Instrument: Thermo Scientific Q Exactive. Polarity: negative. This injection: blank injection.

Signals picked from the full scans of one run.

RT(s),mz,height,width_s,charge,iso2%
401,514.661,2.1e5,46,-,-
401,606.994,2.0e5,8,-,-
401,411.318,1.9e5,15,-,-
401,787.001,1.7e5,22,-,-
401,221.053,1.2e5,48,-,-
402,498.325,8.5e5,92,-,-
402,499.657,8.2e5,72,-,-
402,783.672,3.6e5,35,-,-
402,127.017,3.1e5,98,-,-
402,785.669,2.8e5,43,-,-
402,835.011,1.4e5,19,-,-
402,728.671,1.1e5,10,-,-
402,424.991,1.1e5,4,-,-
402,513.996,3.4e5,81,-,-
402,658.666,2.5e5,51,-,-
402,892.007,1.4e5,36,1,-
402,675.668,1.4e5,9,-,-
402,916.512,1.2e5,13,2,-
402,942.015,1.0e5,7,-,-
402,978.015,1.0e5,7,-,-
402,463.988,9.5e5,105,-,-
402,428.320,5.1e5,66,-,-
402,464.321,2.7e5,28,-,-
402,802.671,2.5e5,28,-,-
402,541.496,1.9e5,36,-,-
402,164.012,1.3e5,49,-,-
403,498.991,9.2e5,79,-,-
403,436.488,7.9e5,88,-,-
403,353.988,6.7e5,114,-,-
403,497.659,6.7e5,80,-,-
403,410.985,6.4e5,105,-,-
403,434.491,4.4e5,81,-,-
403,428.985,3.8e5,67,-,-
403,326.488,2.7e5,98,-,-
403,413.981,2.3e5,44,-,-
403,625.993,1.5e5,38,-,-
403,460.993,1.0e6,128,-,-
403,381.488,6.7e5,100,-,-
403,277.478,3.0e5,80,-,-
403,640.999,2.9e5,47,-,-
403,519.987,2.6e5,81,-,-
403,429.651,2.2e5,64,-,-
403,838.506,2.1e5,9,-,-
403,459.994,2.1e5,77,-,-
403,800.008,2.1e5,12,-,-
403,904.759,1.5e5,14,1,-
403,919.508,1.4e5,5,-,-
403,675.003,1.3e5,21,-,-
403,392.984,1.3e5,34,-,-
403,890.010,1.2e5,3,-,-
403,496.994,4.3e5,80,-,-
403,516.991,4.3e5,72,-,-
403,837.341,4.3e5,70,-,-
403,783.006,3.4e5,68,-,-
403,802.005,2.9e5,35,-,-
403,800.674,2.5e5,27,-,-
403,840.669,2.0e5,3,-,-
403,386.481,1.8e5,30,-,-
403,70.965,1.8e5,13,-,-
403,731.002,1.4e5,13,-,-
403,768.667,1.2e5,6,-,-
403,639.002,1.2e5,29,-,-
403,839.670,1.2e5,3,-,-
403,871.344,1.1e5,9,-,-
404,693.336,4.0e5,56,1,-
404,839.338,3.1e5,64,-,-
404,836.509,2.1e5,12,-,-
404,944.012,2.0e5,20,1,-
404,766.005,2.0e5,42,-,-
404,519.321,1.5e5,14,-,-
404,945.510,1.3e5,11,-,-
404,440.482,1.2e5,22,-,-
404,693.669,1.1e5,3,-,-
404,835.510,1.1e5,13,-,-
404,392.319,1.8e5,49,-,-
404,872.009,1.6e5,8,-,-
404,70.927,1.6e5,7,-,-
404,139.043,1.4e5,51,-,-
404,72.923,1.3e5,3,-,-
404,140.924,1.3e5,3,-,-
404,142.920,1.2e5,3,-,-
404,732.666,1.1e5,8,-,-
404,70.927,2.2e5,37,-,-
404,142.918,1.6e5,43,-,-
404,140.922,1.6e5,43,-,-
404,945.344,1.3e5,11,-,-
405,461.991,8.1e5,109,-,-
405,489.491,7.4e5,106,-,-
405,490.490,7.0e5,106,-,-
405,427.654,5.8e5,76,-,-
405,837.008,4.0e5,31,-,-
405,463.655,3.5e5,38,-,-
405,943.014,1.6e5,21,-,-
405,661.994,1.2e5,15,-,-
405,875.338,1.1e5,10,-,-
405,534.991,1.1e5,3,-,-
405,408.988,7.7e5,95,-,-
405,426.323,4.3e5,58,-,-
405,380.489,3.5e5,92,-,-
405,568.996,2.0e5,57,-,-
405,890.510,1.8e5,6,-,-
405,729.337,1.5e5,17,-,-
405,781.009,1.2e5,17,-,-
405,747.668,1.0e5,3,-,-
405,730.003,2.2e5,22,-,-
405,483.320,1.8e5,30,-,-
405,918.509,1.2e5,8,-,-
405,87.999,1.2e5,78,-,-
406,445.988,4.6e5,78,-,-
406,500.988,4.2e5,80,-,-
406,784.338,3.3e5,48,-,-
406,677.666,2.0e5,4,-,-
406,546.488,1.2e5,11,-,-
406,905.259,1.1e5,8,-,-
406,275.481,4.0e5,93,-,-
406,661.329,1.9e5,11,-,-
406,917.011,1.7e5,8,-,-
406,534.325,1.2e5,6,-,-
406,930.761,1.2e5,21,-,-
406,193.070,1.2e5,91,-,-
406,393.650,1.1e5,15,-,-
406,445.322,5.2e5,67,-,-
406,586.664,1.9e5,25,-,-
406,891.009,1.7e5,33,-,-
407,406.991,2.6e5,68,-,-
407,640.333,2.4e5,34,-,-
407,72.923,1.8e5,67,-,-
407,927.674,1.2e5,28,-,-
407,585.998,1.1e5,6,-,-
407,438.485,4.5e5,70,-,-
407,409.321,2.8e5,52,-,-
407,333.477,2.0e5,79,-,-
407,196.973,1.4e5,67,-,-
407,327.486,9.8e5,118,-,-
407,482.654,2.6e5,46,-,-
407,405.992,2.4e5,94,-,-
407,291.210,1.9e5,95,-,-
407,147.049,1.2e5,57,-,-
408,447.319,2.9e5,14,-,-
408,70.965,2.1e5,49,-,-
408,70.927,1.7e5,4,-,-
408,730.503,1.3e5,2,1,-
408,142.919,1.3e5,4,-,-
408,945.342,1.2e5,5,-,-
408,916.013,1.1e5,7,-,-
408,801.340,2.7e5,66,-,-
408,458.996,2.2e5,99,-,-
408,872.675,1.6e5,16,-,-
408,249.978,1.3e5,68,-,-
408,535.656,1.1e5,6,-,-
408,944.677,1.1e5,6,-,-
409,443.991,3.8e5,57,-,-
409,443.325,2.3e5,31,-,-
409,496.328,2.2e5,14,-,-
409,675.003,1.5e5,3,-,-
409,926.344,1.3e5,13,-,-
409,622.665,1.3e5,10,-,-
409,768.666,1.3e5,4,-,-
409,764.007,1.2e5,20,-,-
409,943.346,1.2e5,19,-,-
409,820.339,1.1e5,3,-,-
409,550.662,2.7e5,51,-,-
409,146.046,1.4e5,63,-,-
409,426.988,5.1e5,69,-,-
409,944.511,1.0e5,4,-,-
410,382.486,1.0e6,109,-,-
410,488.493,5.9e5,117,-,-
410,352.989,4.0e5,97,-,-
410,481.323,3.8e5,57,-,-
410,781.675,1.6e5,13,-,-
410,533.659,1.4e5,5,-,-
410,534.325,1.1e5,3,-,-
410,145.026,1.1e5,34,-,-
410,127.943,8.6e5,101,-,-
410,384.483,7.8e5,93,-,-
410,552.660,4.8e5,46,-,-
410,481.989,3.4e5,42,-,-
410,623.997,2.8e5,53,-,-
410,766.670,2.3e5,8,-,-
410,764.672,2.0e5,24,-,-
410,692.005,1.8e5,7,-,-
410,493.485,1.7e5,18,-,-
410,589.327,1.7e5,26,-,-
410,675.668,1.7e5,5,-,-
410,838.338,1.3e5,22,-,-
410,696.330,1.3e5,7,-,-
410,656.669,1.3e5,6,-,-
410,821.005,1.2e5,10,-,-
410,393.649,1.1e5,3,-,-
410,91.967,8.5e5,113,-,-
410,437.487,6.8e5,99,-,-
410,252.974,4.4e5,118,-,-
410,360.977,1.7e5,65,-,-
410,918.010,1.5e5,24,-,-
410,87.946,1.3e5,68,-,-
411,604.332,1.6e5,32,-,-
411,891.508,1.5e5,9,1,-
411,241.031,2.5e5,11,-,-
411,359.979,2.3e5,84,-,-
411,465.652,1.3e5,17,-,-
411,841.001,1.2e5,22,-,-
411,356.483,1.1e5,84,-,-
411,732.664,1.0e5,2,-,-
412,305.977,7.4e5,134,-,-
412,110.917,4.7e5,106,-,-
412,146.967,4.4e5,107,-,-
412,412.982,2.6e5,28,-,-
412,544.491,2.3e5,60,-,-
412,307.974,1.7e5,96,-,-
412,678.331,1.4e5,4,-,-
412,804.668,1.2e5,41,-,-
412,302.982,5.7e5,92,-,-
412,677.000,2.2e5,21,-,-
412,598.493,1.8e5,25,-,-
412,624.661,1.6e5,8,-,-
412,278.477,1.3e5,78,-,-
412,842.001,1.1e5,4,-,-
412,608.325,1.0e5,16,-,-
412,199.970,9.9e5,132,-,-
412,358.980,7.9e5,113,-,-
412,332.479,5.9e5,101,-,-
412,466.984,4.5e5,98,-,-
412,554.657,2.1e5,22,-,-
412,599.492,1.5e5,25,-,-
412,176.953,1.4e5,90,-,-
412,201.967,1.2e5,53,-,-
412,143.970,1.1e5,80,-,-
412,331.480,1.1e6,132,-,-
412,299.986,9.7e5,171,-,-
412,411.984,8.0e5,97,-,-
412,695.333,5.4e5,66,-,-
412,276.480,4.1e5,93,-,-
412,299.223,3.4e5,6,-,-
412,596.496,2.2e5,95,-,-
412,485.092,1.5e5,6,-,-
412,594.499,1.2e5,37,-,-
412,231.953,1.1e5,56,-,-
412,247.981,1.0e5,22,-,-
413,343.213,1.6e5,7,-,-
413,589.992,1.2e5,27,-,-
413,327.218,1.2e5,12,-,-
413,499.990,1.2e5,14,-,-
413,209.022,1.1e5,7,-,-
413,341.234,1.0e5,6,-,-
413,103.023,2.2e5,55,-,-
413,108.029,9.3e5,59,-,-
413,251.069,2.4e5,7,-,-
413,159.025,1.4e5,60,-,-
413,216.096,1.1e5,9,-,-
414,225.035,1.1e5,7,-,-
414,139.076,1.0e5,11,-,-
414,285.207,7.8e5,7,1,-
414,213.077,2.6e5,14,-,-
414,245.103,2.1e5,15,-,-
414,178.950,1.8e5,117,-,-
414,624.995,1.5e5,12,-,-
414,979.347,1.3e5,2,-,-
414,215.093,1.1e6,9,-,-
414,223.038,3.1e5,9,-,-
414,243.087,2.9e5,17,-,-
414,217.108,2.6e5,19,-,-
414,165.032,2.3e5,6,-,-
414,315.218,1.8e5,5,-,-
414,595.498,1.8e5,34,-,-
414,622.998,1.8e5,7,-,-
414,259.119,1.8e5,16,-,-
414,279.064,1.4e5,6,-,-
414,155.035,1.3e5,9,-,-
415,100.004,2.1e5,31,-,-
415,97.066,2.0e5,12,-,-
415,273.135,1.3e5,20,-,-
415,181.027,1.2e5,5,-,-
415,201.077,5.8e5,13,-,-
415,203.093,2.4e5,14,-,-
415,271.119,1.6e5,16,-,-
415,169.051,1.1e5,16,-,-
415,117.056,5.6e5,10,-,-
415,227.093,3.6e5,14,-,-
415,102.020,1.7e5,57,-,-
415,94.991,1.4e5,9,-,-
415,241.072,1.3e5,16,-,-
415,197.958,1.2e5,177,-,-
415,84.009,1.0e5,27,-,-
416,117.019,1.1e6,49,1,-
416,198.954,4.7e5,176,-,-
416,159.086,3.8e5,95,-,-
416,108.902,2.9e5,57,-,-
416,111.045,2.7e5,9,-,-
416,200.932,2.5e5,9,-,-
416,276.932,1.7e5,10,-,-
416,131.035,5.0e5,49,-,-
416,185.082,3.0e5,20,-,-
416,285.126,2.7e5,9,-,-
416,203.056,2.2e5,14,-,-
416,198.934,1.9e5,8,-,-
416,258.921,1.4e5,13,-,-
416,122.045,1.1e5,11,-,-
417,116.035,3.9e5,30,-,-
417,171.066,3.1e5,16,-,-
417,146.054,2.8e5,10,-,-
417,83.050,1.3e5,21,-,-
417,141.056,1.1e5,18,-,-
417,144.030,4.1e5,15,-,-
417,241.145,2.2e5,13,-,-
417,199.061,1.4e5,17,-,-
417,147.066,1.3e5,12,-,-
418,144.870,6.3e5,8,-,-
418,88.004,5.0e5,33,-,-
418,148.864,2.2e5,8,-,-
418,241.108,2.2e5,16,-,-
418,125.061,1.9e5,10,-,-
418,202.929,1.3e5,10,-,-
418,335.051,1.1e5,9,-,-
418,96.922,9.1e5,14,-,-
418,158.082,3.4e5,74,-,-
418,145.070,2.2e5,35,-,-
418,312.909,2.0e5,8,1,48
418,110.899,1.9e5,18,-,-
418,90.011,1.2e5,13,-,-
418,77.015,6.9e5,21,-,-
418,127.040,6.7e5,21,-,-
418,146.867,5.8e5,8,-,-
419,159.066,6.6e5,18,-,-
419,199.098,1.9e5,17,-,-
419,100.040,1.6e5,17,-,-
419,159.103,1.4e5,16,-,-
419,130.957,8.0e5,185,-,-
419,229.108,2.2e5,28,-,-
419,145.014,1.8e5,15,-,-
419,168.914,1.7e5,11,-,-
419,243.124,1.5e5,15,-,-
419,208.935,7.8e5,6,-,-
419,90.019,3.9e5,25,-,-
419,210.932,3.4e5,6,-,-
419,132.886,1.9e5,7,-,-
419,144.067,1.9e5,28,-,-
419,170.911,1.1e5,10,-,-
420,92.034,8.5e5,32,-,-
420,227.087,2.5e5,53,-,-
420,271.192,2.3e5,12,-,-
420,220.971,1.8e5,9,-,-
420,174.964,1.8e5,6,-,-
420,126.905,1.7e5,3,-,-
420,254.939,1.4e5,10,-,-
420,167.066,4.1e5,88,-,-
420,128.892,3.9e5,8,1,107
420,252.942,3.2e5,10,-,-
420,143.035,2.2e5,72,-,-
420,113.061,1.9e5,16,-,-
420,87.045,3.8e5,44,-,-
420,112.040,2.1e5,25,-,-
420,112.999,1.2e5,111,-,-
420,150.887,2.5e5,16,-,-
420,99.045,1.6e5,21,-,-
421,152.884,2.7e5,12,-,-
421,164.840,5.9e5,7,-,-
421,105.038,4.5e5,62,-,-
421,137.024,2.9e5,57,-,-
421,166.835,2.7e5,5,-,-
421,163.840,1.4e5,7,-,-
421,162.842,6.4e5,8,-,-
421,330.919,6.2e5,10,1,45
421,135.045,3.0e5,9,-,-
421,94.965,2.9e5,26,-,-
421,225.026,1.8e5,7,-,-
421,130.996,1.7e5,11,-,-
421,329.923,1.6e5,9,-,-
421,122.025,1.5e5,14,-,-
421,118.051,1.1e5,29,-,-
421,278.975,1.0e5,6,-,-
421,250.982,1.0e5,7,-,-
422,98.025,5.0e5,20,-,-
422,248.035,3.2e5,10,-,-
422,74.024,2.4e5,21,-,-
422,214.029,1.7e5,7,-,-
422,118.969,6.2e5,24,-,-
422,132.954,3.3e5,49,-,-
422,140.965,2.3e5,5,-,-
422,223.029,1.6e5,6,-,-
422,101.061,5.7e5,154,-,-
422,85.029,5.4e5,13,-,-
422,295.059,3.3e5,8,-,-
422,121.944,3.3e5,50,-,-
422,159.905,3.1e5,5,-,-
422,268.908,3.0e5,7,-,-
422,225.017,2.9e5,7,-,-
422,276.978,2.5e5,7,-,-
422,161.045,2.3e5,20,-,-
422,227.129,1.7e5,12,-,-
422,261.098,1.7e5,15,-,-
422,194.956,1.5e5,21,-,-
422,247.119,1.5e5,14,-,-
422,313.202,1.5e5,8,-,-
422,198.988,1.4e5,7,-,-
422,165.837,1.3e5,7,-,-
422,283.155,1.3e5,9,-,-
422,275.114,1.2e5,13,-,-
423,119.947,9.9e5,49,-,-
423,260.044,7.3e5,6,1,35
423,247.082,5.3e5,13,1,-
